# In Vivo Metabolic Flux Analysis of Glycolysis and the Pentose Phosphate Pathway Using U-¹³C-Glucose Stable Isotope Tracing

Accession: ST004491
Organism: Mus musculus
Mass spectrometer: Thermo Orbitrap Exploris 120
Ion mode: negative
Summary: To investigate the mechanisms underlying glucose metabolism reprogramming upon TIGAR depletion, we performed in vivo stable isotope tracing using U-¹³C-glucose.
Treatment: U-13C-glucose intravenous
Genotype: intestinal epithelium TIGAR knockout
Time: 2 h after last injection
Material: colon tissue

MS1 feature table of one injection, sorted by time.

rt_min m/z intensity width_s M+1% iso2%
5.06 152.9959 1.7e6 3 4 -
5.06 147.0299 1.6e6 2 7 -
5.06 89.0244 1.5e6 15 - -
5.06 330.9873 1.4e6 4 7 -
5.06 314.9733 8.0e5 2 22 -
5.06 77.8980 5.6e5 2 - -
5.06 131.0350 5.4e5 2 12 -
5.06 311.9794 4.6e5 2 - -
5.06 201.0710 4.3e5 3 23 15
5.06 666.1274 3.8e5 2 27 19
5.06 859.2159 3.6e5 2 30 -
5.06 362.0858 3.5e5 2 - -
5.06 938.1167 3.2e5 2 41 -
5.06 171.0064 3.1e5 3 - -
5.06 903.1659 3.1e5 2 43 27
5.06 98.9491 2.6e5 13 - -
5.06 165.0404 2.5e5 4 - -
5.06 881.1853 2.4e5 1 - -
5.07 202.0788 1.4e6 3 15 -
5.07 129.0193 1.1e6 1 - -
5.07 134.8947 8.2e5 4 - -
5.07 467.0603 7.3e5 3 11 -
5.07 203.0867 7.2e5 3 - -
5.07 133.0143 2.9e5 4 - -
5.07 277.9527 2.9e5 3 - -
5.07 487.0190 2.4e5 2 35 -
5.07 523.9954 8.3e5 3 - -
5.07 452.0899 2.7e5 3 31 -
5.07 556.1648 7.2e5 3 - -
5.07 296.0517 4.8e5 4 - -
5.07 759.2441 2.3e5 2 33 -
5.07 625.2573 2.3e5 2 30 -
5.08 288.1202 1.1e6 2 27 19
5.08 129.0194 9.7e5 2 - -
5.08 158.9391 8.4e5 3 4 4
5.08 101.0244 4.6e5 4 13 -
5.08 597.1913 2.8e5 3 - -
5.08 145.0143 2.8e5 2 - -
5.08 175.0248 2.6e5 4 - -
5.08 342.9194 2.3e5 3 - -
5.08 87.0087 8.0e5 2 7 -
5.08 236.0776 3.5e5 2 16 -
5.08 116.0353 2.6e5 2 - -
5.09 230.9969 1.1e6 2 10 -
5.09 88.0404 3.1e5 13 - -
5.10 168.9894 4.2e5 4 - -
5.10 238.9688 2.9e5 32 - -
5.10 176.8953 2.5e5 3 - -
5.10 272.8832 2.4e5 7 - -
5.10 236.9528 2.3e5 7 - -
5.10 117.9287 8.1e5 5 - -
5.10 195.9058 7.6e5 7 - -
5.11 191.9838 7.9e5 6 - -
5.12 192.9114 2.8e5 5 - -
5.13 114.9341 3.6e5 7 - -
5.13 147.0299 3.4e5 2 - -
5.13 141.0169 1.7e6 6 - -
5.13 411.9356 2.3e5 6 - -
5.15 191.9838 7.7e5 5 - -
5.15 190.9860 3.1e5 5 6 -
5.15 211.9292 2.7e5 5 - -
5.15 229.9299 2.3e5 6 - -
5.16 236.9713 1.8e6 17 - -
5.16 141.0170 1.6e6 2 - -
5.16 134.8949 6.2e5 1 - -
5.17 176.8953 2.5e5 4 - -
5.18 87.0087 9.7e5 1 - -
5.18 158.9391 7.2e5 4 - -
5.19 383.9781 2.5e5 2 - -
5.19 128.0353 5.0e5 1 - -
5.19 334.0715 5.0e5 2 16 -
5.19 124.0074 2.6e5 2 - -
5.19 686.0997 2.5e5 4 40 -
5.20 143.0461 8.0e5 1 - -
5.20 134.0472 3.9e5 11 - -
5.20 635.1427 9.1e5 2 34 -
5.20 307.9803 6.4e5 4 - -
5.20 344.0323 5.2e5 4 17 11
5.20 234.9491 2.3e5 4 - -
5.21 670.0781 1.6e6 3 44 18
5.21 111.0088 1.3e6 1 - -
5.21 195.0510 1.1e6 3 - -
5.21 363.9916 1.0e6 4 9 -
5.21 232.9536 4.5e5 4 - -
5.21 73.7913 3.0e5 2 - -
5.21 692.0608 2.8e5 2 - -
5.21 637.1508 2.7e5 3 - -
5.21 651.1165 2.7e5 2 38 -
5.21 307.0748 1.3e6 3 - -
5.21 89.0244 1.2e6 4 - -
5.21 669.0800 1.2e6 3 - -
5.21 328.0585 1.1e6 4 - -
5.21 143.0462 9.5e5 2 11 -
5.21 177.0339 7.7e5 3 - -
5.21 613.1601 7.5e5 2 29 16
5.21 201.0710 6.1e5 4 - -
5.21 210.0884 5.7e5 2 - -
5.21 133.0143 5.4e5 6 - -
5.21 311.0935 5.2e5 3 - -
5.21 574.1560 4.9e5 3 31 -
